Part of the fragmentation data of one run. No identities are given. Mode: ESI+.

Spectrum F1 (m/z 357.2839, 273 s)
109.1021	8,
114.0991	7,
115.0850	5,
175.1145	15,
191.9318	10,
241.1499	10,
252.1715	6,
257.1727	5,
276.1152	6,
298.2462	5,
305.2072	9,
310.1683	10,
313.0911	4,
340.2663	6,
357.2804	100

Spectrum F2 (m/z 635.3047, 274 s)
116.0722	16,
120.0657	16,
133.0782	16,
147.0895	14,
180.1092	13,
182.0826	14,
190.0926	13,
229.1489	35,
232.0999	14,
234.1316	18,
239.1402	14,
241.0709	19,
244.1342	13,
245.0949	19,
245.1318	13,
261.1245	32,
262.1252	12,
283.1743	13,
286.1274	14,
288.0597	13,
344.1350	13,
357.1165	13,
357.1810	100,
358.1831	36,
360.1729	15,
376.1906	12,
376.2213	13,
436.3078	15,
463.3268	13,
492.2455	14,
493.2364	19,
519.8774	14,
520.2505	81,
521.2464	26,
574.9783	16,
632.2711	26

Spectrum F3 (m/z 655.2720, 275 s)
187.0186	7,
213.1590	10,
216.1170	6,
230.1178	8,
244.0965	5,
244.1277	17,
244.1595	5,
245.1272	6,
246.0686	7,
263.1495	7,
264.1174	6,
275.2038	7,
292.0415	5,
324.0484	5,
330.1941	11,
335.0831	6,
338.1085	6,
420.2037	6,
428.2659	5,
474.0238	5,
477.2226	5,
491.0417	5,
514.2471	5,
522.2365	5,
523.2393	9,
524.2498	5,
536.2513	7,
540.3092	5,
595.2412	5,
596.2625	14,
598.2905	5,
608.3672	5,
652.3687	6,
652.4124	11,
653.4059	9,
655.2777	100

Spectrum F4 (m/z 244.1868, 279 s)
118.0880	100,
121.0775	55,
186.1265	92,
189.1373	28,
193.0873	83,
214.1127	84,
215.1155	67,
244.1881	76

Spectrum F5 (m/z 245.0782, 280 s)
84.0840	11,
123.1184	7,
124.0769	6,
189.0571	10,
189.1397	13,
207.0393	10,
209.1514	9,
209.8699	4,
219.0819	8,
245.0747	100

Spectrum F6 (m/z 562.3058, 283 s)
101.0687	38,
167.1172	18,
171.1475	20,
199.1074	65,
199.1335	20,
201.0852	19,
217.1344	38,
219.1283	22,
227.1026	41,
229.1550	34,
230.1471	18,
245.1314	43,
249.1554	37,
262.1462	20,
264.1327	23,
275.1432	19,
295.1641	100,
296.1562	21,
297.1707	21,
310.1441	20,
313.1852	17,
336.2033	17,
342.1846	39,
344.1181	23,
344.1775	68,
345.1899	22,
359.2069	18,
414.1917	18,
441.2218	18,
455.2679	54,
472.2640	18,
499.0198	18,
501.3009	17,
523.2976	19,
540.2720	20,
559.3259	18

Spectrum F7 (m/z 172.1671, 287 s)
125.0844	15,
172.1694	100

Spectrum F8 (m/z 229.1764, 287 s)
109.1007	25,
154.9967	12,
175.1424	12,
183.1609	9,
184.0361	10,
187.0912	19,
209.1281	12,
211.1004	22,
212.0210	16,
212.0820	11,
229.1746	100

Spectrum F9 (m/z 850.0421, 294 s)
147.0869	7,
217.0819	10,
222.1242	10,
230.1098	9,
247.9285	8,
270.1899	10,
278.9042	9,
289.9786	9,
299.9327	12,
313.1546	10,
319.9208	13,
320.9110	8,
321.9149	9,
359.9398	10,
372.2448	7,
411.2442	8,
423.1165	8,
430.9240	7,
440.2131	8,
451.8518	8,
471.9514	14,
523.9568	7,
543.9138	11,
583.9796	17,
655.9795	7,
675.9998	24,
678.9335	10,
708.2181	8,
795.3511	7,
805.1716	8,
807.9338	28,
807.9995	100,
809.0103	33,
840.3282	8,
843.3297	10,
850.0513	20

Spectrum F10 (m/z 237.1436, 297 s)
110.0558	16,
167.1418	6,
178.0928	14,
237.1422	100

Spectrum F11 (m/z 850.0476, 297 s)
175.9836	5,
177.0699	6,
203.0584	7,
243.1046	5,
246.9262	6,
248.8798	6,
249.9101	6,
254.9651	5,
259.9484	5,
280.1681	5,
287.0077	5,
288.0925	6,
296.9306	5,
330.9624	6,
345.1785	6,
399.1227	5,
404.9471	6,
431.9394	6,
435.1566	5,
447.2112	5,
475.2637	5,
493.9636	6,
540.2881	5,
543.9514	7,
544.1384	5,
563.9681	12,
583.9886	7,
622.2560	5,
675.9323	5,
680.2888	9,
807.7197	5,
807.8568	5,
808.0071	100,
808.9934	22,
810.0358	6,
850.0407	52

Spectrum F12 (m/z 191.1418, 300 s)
86.0989	44,
107.0522	42,
135.0753	100,
149.0956	98

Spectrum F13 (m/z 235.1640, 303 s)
99.9715	15,
219.0891	12,
235.1652	100

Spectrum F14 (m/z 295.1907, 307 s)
85.0302	15,
129.1017	15,
175.1174	11,
183.1136	12,
193.1201	24,
199.0444	4,
204.0972	13,
221.1214	30,
222.1291	12,
236.1689	9,
237.0747	30,
239.1251	22,
249.1647	8,
254.0314	13,
255.0863	14,
267.1435	12,
267.1931	15,
274.0103	9,
277.1627	13,
293.2098	30,
295.1886	100

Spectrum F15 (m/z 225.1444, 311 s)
93.0692	19,
208.0944	19,
225.1443	100

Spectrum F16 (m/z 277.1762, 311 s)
183.0172	18,
185.1020	13,
217.0828	11,
219.1328	5,
233.1243	22,
277.1739	100

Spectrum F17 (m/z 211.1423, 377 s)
147.0835	7,
167.1559	5,
183.1046	3,
211.1409	100

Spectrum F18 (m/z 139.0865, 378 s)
98.9858	12,
109.0722	6,
121.0782	9,
139.0891	100

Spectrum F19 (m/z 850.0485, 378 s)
227.9309	6,
247.9320	6,
257.9275	7,
257.9428	5,
277.9766	4,
319.9296	5,
341.7376	8,
348.9789	5,
355.9655	4,
359.9425	4,
386.1311	9,
394.7008	5,
404.8422	11,
411.8937	6,
427.9439	5,
437.1970	6,
449.9669	7,
451.9232	9,
451.9547	6,
454.9598	4,
460.0071	6,
495.7818	5,
495.9569	6,
543.9859	8,
563.9131	7,
564.9687	4,
652.0870	5,
667.0432	6,
675.9863	12,
705.9976	6,
807.8489	8,
807.8949	8,
808.0080	100,
808.9948	15,
809.0312	16,
809.9865	5

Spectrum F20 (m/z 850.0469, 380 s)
236.9693	12,
245.9338	10,
247.9321	11,
248.8899	12,
248.9136	16,
296.8188	11,
301.1149	11,
302.1258	11,
319.9339	24,
320.9153	17,
357.2142	10,
357.9380	10,
370.9684	11,
409.9466	10,
411.9558	12,
430.9286	12,
447.2245	10,
472.2076	9,
536.0254	13,
543.9260	11,
563.9459	10,
564.9880	10,
567.9476	9,
650.4312	12,
656.0182	9,
675.9648	17,
675.9984	13,
695.9675	12,
807.6104	9,
807.8522	9,
807.9990	100,
808.7729	9,
808.9500	21,
809.0036	33,
810.0049	10,
850.0488	78

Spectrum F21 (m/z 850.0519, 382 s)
153.9846	9,
229.9128	7,
232.9242	11,
236.9550	13,
237.0018	9,
240.9358	8,
245.9241	23,
246.9169	7,
248.9182	7,
286.0685	7,
293.0555	6,
299.9073	9,
319.9372	9,
322.8425	8,
326.8707	8,
360.9362	7,
385.1760	6,
388.9846	11,
431.9352	6,
454.9182	7,
460.9954	8,
471.9487	11,
541.9675	10,
543.9582	18,
563.9784	16,
643.0010	7,
656.9646	6,
675.1455	8,
675.9673	23,
680.9938	6,
693.7750	6,
807.8214	6,
808.0039	100,
808.9919	39,
847.9980	6,
850.0410	49

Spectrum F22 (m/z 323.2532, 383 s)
141.1686	23,
235.0973	14,
246.9601	6,
252.9512	11,
263.0889	11,
283.2658	4,
305.2291	14,
321.2419	10,
323.2513	100

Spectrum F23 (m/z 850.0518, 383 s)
175.9877	7,
187.1095	6,
230.9246	11,
236.9386	8,
237.9744	13,
245.9312	7,
266.9395	7,
271.9203	10,
320.9362	6,
324.2492	7,
337.9440	8,
344.1472	8,
361.2057	6,
361.2390	7,
434.9700	7,
463.8714	11,
479.0232	12,
480.3046	7,
503.8704	9,
543.9478	14,
548.1378	6,
563.9677	12,
567.0457	5,
584.0009	13,
598.1154	6,
635.9733	7,
655.9584	6,
657.8168	8,
675.9934	25,
727.3224	6,
765.9777	7,
807.8646	13,
807.9047	10,
808.0162	100,
809.0181	12,
810.0077	14

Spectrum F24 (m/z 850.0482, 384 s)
222.8826	8,
232.9208	13,
248.9233	16,
254.9541	9,
263.0303	12,
270.9355	11,
271.9367	11,
319.9426	13,
321.2195	9,
321.2842	12,
350.7739	13,
358.8987	12,
391.9673	9,
431.9718	9,
432.0075	12,
441.9926	8,
451.9904	10,
459.0813	10,
461.0239	14,
462.9826	12,
507.1909	10,
523.9264	12,
523.9565	9,
544.0179	10,
566.0013	12,
584.0066	9,
635.9518	10,
676.9911	11,
678.0022	14,
807.3834	13,
808.0389	100,
808.1013	42,
808.1576	10,
809.0081	24,
810.0552	10,
850.0532	35

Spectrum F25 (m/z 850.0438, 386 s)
175.9871	5,
218.0783	5,
219.0968	4,
227.9239	6,
228.9171	7,
246.9208	7,
256.9746	7,
269.9547	5,
299.9200	6,
309.9653	5,
312.9015	5,
320.9135	5,
329.9572	5,
339.2003	5,
339.9131	5,
339.9412	5,
348.9595	5,
431.9543	4,
436.9043	4,
457.9481	5,
471.9520	5,
523.9421	7,
543.9708	19,
563.9155	4,
583.9517	6,
584.0001	5,
640.4416	5,
651.1856	4,
676.0024	8,
676.9954	5,
693.9933	8,
695.8018	6,
807.9929	100,
808.9993	11,
811.0408	5,
850.0471	36

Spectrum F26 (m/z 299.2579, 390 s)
95.0806	25,
109.1084	16,
124.1188	10,
137.1064	11,
137.1404	12,
138.1248	12,
151.1049	16,
155.1105	9,
165.1205	17,
175.1498	18,
179.1679	9,
183.1755	13,
193.1631	11,
202.1702	6,
204.0849	9,
235.2405	10,
245.2398	11,
253.2594	16,
263.2117	10,
263.2432	24,
275.0651	11,
281.2444	26,
283.0018	11,
289.1139	15,
299.2621	100

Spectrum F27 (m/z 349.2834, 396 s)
301.9392	5,
331.2513	21,
331.2758	36,
332.2772	25,
333.8797	5,
349.2783	100

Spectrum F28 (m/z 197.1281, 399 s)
81.0693	7,
85.0995	11,
163.1017	10,
169.1196	9,
197.1249	100

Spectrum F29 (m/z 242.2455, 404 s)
99.0990	9,
123.1148	10,
223.2285	8,
225.1122	11,
242.2436	100

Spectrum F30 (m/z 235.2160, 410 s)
213.9339	5,
220.2074	6,
235.2150	100

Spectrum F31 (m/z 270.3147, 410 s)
148.9734	91,
155.1704	96,
211.1311	100,
247.0215	100,
253.2193	72

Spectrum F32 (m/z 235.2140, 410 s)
91.0492	9,
111.0815	6,
176.1047	7,
207.8010	2,
221.1950	13,
235.2170	100

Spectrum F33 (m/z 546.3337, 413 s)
215.0887	4,
239.0891	4,
262.9828	5,
263.0481	32,
264.0438	14,
319.1050	14,
320.1182	5,
339.0431	3,
347.8158	4,
375.1058	7,
375.1700	100,
376.1653	10,
377.1731	8,
416.2108	4,
425.2957	7,
431.2306	20,
432.2361	5,
434.2347	5,
487.1574	3,
487.2131	7,
487.2898	93,
488.2872	18,
489.3032	11,
505.2681	4,
509.2834	4

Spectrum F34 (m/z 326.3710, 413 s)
173.1671	4,
185.1680	6,
186.2193	7,
187.2272	8,
189.1598	1,
300.8968	4,
308.8807	4,
309.2668	4,
326.3738	100

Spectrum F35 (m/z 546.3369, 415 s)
234.1066	10,
263.0462	11,
304.0701	5,
319.0617	5,
319.0847	7,
319.1164	12,
320.1052	7,
321.1017	4,
337.1163	5,
343.0545	6,
375.1228	8,
375.1686	100,
376.1448	4,
376.1764	7,
376.2047	6,
426.2919	6,
431.2341	20,
432.2273	6,
433.2446	5,
487.2623	25,
487.2977	50,
487.5372	6,
487.7779	5,
488.2375	9,
488.3009	17,
489.3051	6,
493.1836	4

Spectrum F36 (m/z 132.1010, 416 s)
86.0959	68,
132.1024	100

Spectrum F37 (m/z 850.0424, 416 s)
147.0956	13,
201.1537	14,
245.9382	13,
246.9207	10,
247.9200	17,
248.9114	11,
256.9620	18,
289.9688	10,
299.9282	11,
317.9390	15,
319.9266	9,
321.9399	13,
335.9367	12,
339.9353	17,
431.9459	10,
451.2519	14,
472.9815	13,
499.2278	10,
523.9652	10,
543.9559	10,
543.9887	10,
562.9582	12,
563.9215	13,
563.9826	17,
644.0504	11,
655.9734	11,
675.9438	21,
678.9693	9,
693.2391	9,
693.9728	10,
695.9717	11,
752.3084	10,
807.9071	10,
807.9979	100,
809.0179	48,
809.9985	13

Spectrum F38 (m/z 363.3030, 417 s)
101.0614	6,
147.9141	6,
163.1185	4,
167.0108	4,
280.2067	6,
317.2972	11,
342.1239	4,
345.2707	9,
345.2830	9,
346.2907	4,
361.1623	9,
361.2458	7,
361.2832	9,
363.3000	100

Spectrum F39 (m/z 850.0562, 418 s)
247.9383	5,
248.9017	5,
267.0104	6,
287.9865	6,
292.0836	6,
308.8246	5,
308.9604	6,
340.9273	7,
359.8815	8,
368.9924	8,
388.9722	8,
414.9308	6,
418.1470	5,
427.9644	6,
452.9317	7,
460.9821	6,
461.9996	5,
471.8414	6,
473.3074	8,
509.2944	7,
523.9548	6,
531.2686	5,
535.4565	8,
536.1281	7,
543.9445	12,
563.9340	5,
563.9969	7,
612.2520	5,
675.9814	17,
807.2778	6,
807.7752	5,
808.0040	100,
808.9877	7,
809.9863	5,
846.5548	6,
850.0487	14

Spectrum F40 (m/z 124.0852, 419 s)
123.0948	9,
124.0650	12,
124.0869	100

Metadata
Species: Staphylococcus warneri
MS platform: maXis
Preparation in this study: Cultures in Tryptic Soy Broth, freeze-thawed to lyse cells, supernatant cleaned with Phree phospholipid removal plate using methanol, dried, resuspended in methanol with internal standard; LC-MS/MS on maXis qTOF.
Setting: healthy human skin isolate
Extract: methanol
Medium: Tryptic Soy Broth
Material: bacterial culture supernatant extract
Dataset: Staphylococcus healthy skin isolates
